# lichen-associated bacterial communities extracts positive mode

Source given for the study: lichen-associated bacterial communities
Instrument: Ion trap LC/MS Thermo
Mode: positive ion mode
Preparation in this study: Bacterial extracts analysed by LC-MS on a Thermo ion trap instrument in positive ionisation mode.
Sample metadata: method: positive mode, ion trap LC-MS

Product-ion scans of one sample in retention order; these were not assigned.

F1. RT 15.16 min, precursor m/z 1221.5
1090.1 100
990.0 64
977.9 34
978.9 23
878.1 16
766.2 11
1176.9 9
1221.9 8
889.9 7
870.2 7
778.2 6
746.2 5
866.9 5
1133.1 4
442.2 3
501.8 3
865.8 3
442.9 3
1107.9 3
654.0 3
857.7 3
674.2 3
735.5 2
1178.0 2
879.3 2

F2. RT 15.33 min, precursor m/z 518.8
386.3 100
418.1 76
500.1 56
356.9 45
501.0 44
449.9 32
346.3 31
502.2 29
372.2 23
312.8 22
443.9 19
218.1 17
387.2 16
458.0 14
384.8 14
382.9 14
470.4 14
495.0 14
473.4 13
472.2 13
402.6 13
428.4 13
293.9 11
419.1 11
432.1 11
362.9 10
183.7 10
319.0 9
298.2 8
343.6 7
484.2 7
461.2 5
272.0 4
489.6 3

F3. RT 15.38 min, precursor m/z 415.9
344.6 100
386.3 14
343.8 11
397.1 11
371.3 9
278.5 9
387.9 9
283.2 8
398.3 8
360.0 7
314.3 7
262.2 7
282.2 6
345.7 5
355.5 5
165.3 5
382.9 4
300.2 4
284.0 4
281.0 4
330.4 4
372.5 4
243.4 3
285.2 3
255.9 3
328.7 3
342.5 2
405.4 2
294.7 2
385.6 2
389.8 2

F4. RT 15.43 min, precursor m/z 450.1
431.4 100
432.0 47
316.6 38
330.0 36
404.7 34
321.1 31
421.2 28
269.2 25
407.0 24
334.1 23
347.1 22
417.7 18
283.1 16
406.2 16
391.9 16
348.1 15
422.2 15
450.3 14
319.2 12
444.0 12
306.7 10
377.3 10
220.0 9
381.7 7
209.8 6
287.0 6
318.0 6
215.9 6
361.3 5
399.2 5
319.9 5
404.0 4
364.4 2

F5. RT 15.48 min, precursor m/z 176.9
158.9 100
176.8 20
148.0 12
80.1 9
148.9 8
109.1 8
159.9 6
113.8 5
158.1 5
154.7 4
130.3 3
88.8 2

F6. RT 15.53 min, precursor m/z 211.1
183.1 100
193.0 61
86.0 23
69.9 20
193.9 16
150.9 9
165.1 9
211.2 8
182.4 8
154.9 8
138.1 8
71.0 8
167.1 7
127.0 6
141.0 6
175.0 6
128.9 5
181.1 5
109.1 5
110.9 4
82.0 3
141.9 3
186.9 3
168.9 3
203.9 3
127.9 3
174.1 3
113.9 3
85.2 3
195.4 3
106.1 2
194.7 2
97.7 2
172.2 2

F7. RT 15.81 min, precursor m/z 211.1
193.1 100
183.0 72
70.1 33
85.9 24
155.0 23
141.0 20
194.0 19
211.1 16
182.0 13
156.8 13
126.9 12
154.1 11
167.1 10
138.0 9
205.6 9
129.0 9
147.3 9
169.3 7
163.5 7
165.1 7
166.2 7
120.4 7
105.1 5
111.0 5
168.0 4
146.6 4
81.1 4
69.3 4
132.9 4
162.9 3
98.0 3
175.1 2
70.9 2

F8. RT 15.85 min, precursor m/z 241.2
226.8 100
223.1 65
241.2 39
224.1 18
149.6 17
195.2 16
222.3 15
123.0 13
190.9 13
208.9 12
181.3 12
213.2 10
212.3 10
145.0 10
158.3 9
169.0 9
114.2 8
156.5 8
229.0 7
162.2 7
171.6 7
226.2 7
210.4 6
217.5 6
131.5 5
151.4 4
118.1 4
172.8 4
91.0 4
108.1 4
153.2 4
236.2 3
114.9 3
235.2 3
82.4 2
182.7 2

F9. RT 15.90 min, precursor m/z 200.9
128.8 100
182.9 44
146.9 31
110.9 21
146.2 5
118.6 3
152.4 3
158.4 2
101.0 2
177.6 2
164.8 2

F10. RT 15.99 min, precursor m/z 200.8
128.8 100
182.9 30
146.7 21
110.9 14
127.8 6
158.3 4
176.6 3
181.5 3
176.0 3
158.9 2
100.9 2

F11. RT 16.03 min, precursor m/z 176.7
159.0 100
176.6 29
145.0 23
135.0 22
149.1 20
107.3 12
172.8 12
106.2 9
130.1 8
148.0 6
119.9 6
161.7 5
157.9 5
160.0 4
94.7 3
120.9 3

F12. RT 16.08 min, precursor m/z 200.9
128.8 100
182.9 32
146.8 20
110.9 18
128.1 8
160.1 5
100.5 3
127.5 2

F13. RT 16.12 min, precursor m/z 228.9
211.0 100
128.8 58
146.9 52
210.3 27
140.8 18
193.0 17
110.8 15
146.3 13
200.0 6
207.0 4
172.2 4
126.6 3
159.2 3
222.8 3
197.1 3
101.0 2
85.2 2

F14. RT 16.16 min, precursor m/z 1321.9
1190.0 100
1090.1 98
989.8 34
1078.2 33
979.0 19
878.1 16
966.0 16
867.2 12
1203.2 12
1091.3 10
990.4 9
1070.1 9
783.3 8
977.9 8
1207.8 7
1263.7 6
980.1 6
1079.0 5
1221.7 5
1282.2 5
778.1 5
572.9 4
665.2 4
845.8 3

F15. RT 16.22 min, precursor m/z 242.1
214.2 100
223.1 81
224.0 73
227.0 73
98.7 66
195.7 65
242.2 62
180.5 61
159.0 57
145.0 56
225.2 53
125.2 49
112.9 49
184.1 45
156.1 40
186.1 38
197.7 36
122.1 30
200.0 30
227.9 27
233.1 26
126.0 23
240.2 22
130.1 21
198.5 21
162.0 19
166.1 18
162.9 18
190.9 17
174.2 14
97.9 13
215.5 13
185.1 13
206.2 11
123.2 10
170.1 9

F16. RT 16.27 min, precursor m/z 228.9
210.9 100
146.8 54
128.9 48
210.1 20
140.8 8
193.0 8
146.1 6
121.0 5
173.0 4
209.2 4
228.9 4
225.5 3
70.9 3
83.0 3
101.0 3
168.4 3
126.0 3
183.7 2
187.2 2
160.8 2

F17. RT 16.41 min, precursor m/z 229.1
210.9 100
146.7 55
128.9 38
193.0 13
140.7 11
210.2 10
128.2 9
110.9 8
209.4 5
101.1 4
200.0 4
229.1 4
186.1 3
201.2 3
183.1 2
136.9 2

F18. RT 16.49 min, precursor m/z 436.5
304.0 100
418.2 94
215.5 38
261.6 36
212.9 35
420.1 30
408.1 23
362.9 22
381.2 22
376.2 20
174.7 17
322.2 17
392.0 16
286.2 12
257.1 11
210.2 10
236.1 10
312.0 9
412.3 9
308.0 9
404.3 8
410.1 8
368.1 8
373.5 8
273.9 8
242.6 7
428.2 7
283.6 7
337.5 7
358.2 6
391.1 6
405.6 5
401.0 5
226.4 5
183.8 4
343.1 3

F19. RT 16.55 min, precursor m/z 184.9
139.9 100
157.0 42
85.9 31
98.8 16
128.9 10
139.2 8
68.9 8
181.2 6
166.6 6
156.4 6
101.1 5
179.7 3
110.7 3
159.3 3
110.0 3
170.1 3
141.6 3
116.7 2
183.4 2
111.9 2

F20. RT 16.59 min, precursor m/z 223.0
223.3 100
204.2 89
149.4 82
178.0 76
166.9 68
181.1 67
193.9 51
208.1 48
164.1 43
205.4 42
177.0 35
136.0 32
195.1 26
111.3 25
162.5 21
206.4 20
161.7 17
130.5 16
108.2 15
179.9 15
147.8 14
139.1 14
185.4 13
153.0 13
220.3 13
125.2 12
221.4 12
214.6 11
176.1 11
120.8 10
68.9 9
163.2 9
182.9 9
99.1 8
74.1 6
146.8 5

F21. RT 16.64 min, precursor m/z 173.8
73.0 100
71.9 53
155.6 42
132.1 24
149.7 20
113.7 18
115.7 15
146.2 13
54.8 11
144.9 10
85.0 8
56.0 8
95.9 7
157.3 7
89.3 6
159.7 6
130.9 5
128.0 5
90.5 5
114.5 4
160.9 4
140.8 4
112.7 4
163.8 3
142.9 3
94.6 3

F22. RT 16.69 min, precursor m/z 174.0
72.9 100
72.0 62
155.6 29
55.0 19
132.0 9
96.0 7
56.0 7
149.7 6
157.1 5
168.1 5
114.0 4
148.7 4
115.9 4
131.1 4
118.0 4
117.1 4
145.1 4
113.4 3
159.0 3
90.3 3
171.2 3
148.0 2
95.3 2

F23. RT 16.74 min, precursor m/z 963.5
894.5 100
838.0 73
941.5 66
944.9 61
828.3 56
939.3 56
930.8 55
943.8 49
898.0 41
910.4 38
617.8 38
811.1 33
924.7 30
946.0 29
620.8 29
935.5 29
898.6 28
858.7 23
409.8 22
772.4 22
927.3 21
670.9 18
871.7 16
826.5 15
762.8 14
849.1 14
816.1 14
863.6 13
857.6 11
952.3 11
906.1 11
739.4 10
836.9 8
737.2 7
908.1 6
918.6 6

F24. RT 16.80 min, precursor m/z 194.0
135.0 100
138.0 44
58.0 18
194.3 12
150.9 11
148.1 11
175.0 11
166.2 10
165.1 9
141.5 7
134.4 7
176.0 6
163.1 6
169.5 5
132.0 5
170.5 4
149.2 4
152.0 4
182.3 3
186.8 3
107.1 3
109.9 3
109.1 2
118.9 2
191.9 2
157.3 2

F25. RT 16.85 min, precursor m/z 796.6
758.2 100
779.2 89
657.7 68
532.6 58
711.8 48
759.8 47
652.9 37
725.0 32
752.0 27
626.0 24
730.5 21
764.3 20
246.9 15
623.2 13
663.9 12
777.2 12
750.8 12
778.1 10
753.8 9
739.2 7
739.9 6
620.3 6
720.3 6
479.3 5
667.0 4
520.0 4

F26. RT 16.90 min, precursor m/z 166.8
143.6 100
166.7 80
149.1 80
125.8 66
161.5 56
148.5 28
138.9 25
142.7 22
125.0 14
120.7 8
56.6 8
112.1 7
140.1 7
138.2 6
160.3 6
106.6 5
110.2 5
81.0 4
136.2 3
126.5 3
154.3 2

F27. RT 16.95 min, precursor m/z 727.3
594.9 100
623.0 50
284.6 38
570.1 30
675.2 29
723.6 27
671.6 23
630.9 22
709.8 21
691.1 21
666.8 17
574.8 15
584.5 15
689.5 15
611.5 14
617.6 13
653.1 12
591.0 12
708.8 11
616.1 10
684.7 9

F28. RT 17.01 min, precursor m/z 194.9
138.1 100
135.0 76
176.1 26
151.0 25
176.9 23
136.3 19
185.4 12
57.9 11
166.0 10
167.1 8
171.8 8
195.1 7
71.4 6
139.2 6
152.2 6
70.2 5
149.8 5
175.4 5
153.1 5
109.7 4
177.9 4
132.6 3
179.8 3
89.2 3
126.2 2
137.2 2
120.0 2

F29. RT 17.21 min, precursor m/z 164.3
164.1 100
136.0 56
121.4 37
146.3 21
135.3 21
148.3 20
108.2 16
107.0 16
149.1 11
81.0 9
120.6 8
64.4 6
122.5 6
95.0 5
105.0 4
147.2 4

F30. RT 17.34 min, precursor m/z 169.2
169.3 100
126.8 11
86.1 10
92.2 9
70.1 5
152.1 5
122.9 4
